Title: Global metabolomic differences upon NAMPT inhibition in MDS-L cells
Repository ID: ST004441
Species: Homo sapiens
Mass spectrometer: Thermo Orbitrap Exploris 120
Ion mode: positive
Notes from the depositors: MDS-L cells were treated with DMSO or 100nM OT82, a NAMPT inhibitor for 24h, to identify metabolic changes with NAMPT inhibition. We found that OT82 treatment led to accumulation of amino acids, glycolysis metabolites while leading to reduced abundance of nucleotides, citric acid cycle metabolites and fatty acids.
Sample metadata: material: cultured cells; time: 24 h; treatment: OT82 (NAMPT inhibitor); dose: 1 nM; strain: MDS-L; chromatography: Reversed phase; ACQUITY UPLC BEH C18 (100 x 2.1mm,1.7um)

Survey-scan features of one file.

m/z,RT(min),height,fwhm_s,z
578.629,0.67,2.1e5,1,-
534.647,0.67,2.0e5,1,-
764.485,0.67,1.9e5,1,-
586.615,0.67,1.9e5,1,-
658.617,0.67,1.9e5,6,-
462.645,0.67,1.7e5,1,-
686.558,0.67,1.6e5,1,-
404.686,0.67,1.6e5,1,-
300.816,0.67,1.6e5,4,-
406.683,0.67,1.5e5,1,-
868.423,0.67,1.5e5,1,-
476.688,0.67,1.3e5,3,-
762.488,0.67,1.2e5,1,-
694.594,0.67,9.3e4,3,-
576.679,0.67,3.6e5,6,-
598.661,0.67,3.3e5,6,-
90.055,0.67,2.4e5,1,-
120.066,0.67,2.4e5,1,-
600.658,0.67,2.2e5,2,-
205.068,0.67,2.1e5,2,-
574.682,0.67,1.9e5,7,-
596.665,0.67,1.9e5,7,-
143.988,0.67,1.5e5,1,-
177.025,0.67,1.4e5,4,-
840.449,0.67,1.3e5,1,-
534.695,0.67,1.3e5,5,-
133.061,0.67,1.1e5,1,-
333.965,0.68,2.6e5,2,-
311.983,0.68,2.4e5,2,-
578.676,0.68,2.3e5,7,-
520.718,0.68,1.8e5,7,-
636.635,0.68,1.3e5,7,-
484.741,0.68,1.2e5,6,-
578.374,0.69,4.7e5,1,-
540.364,0.69,4.3e5,1,3
526.361,0.69,4.2e5,1,-
635.142,0.69,4.1e5,1,-
72.081,0.69,3.3e5,1,-
130.086,0.69,2.8e5,1,-
405.524,0.69,2.7e5,1,-
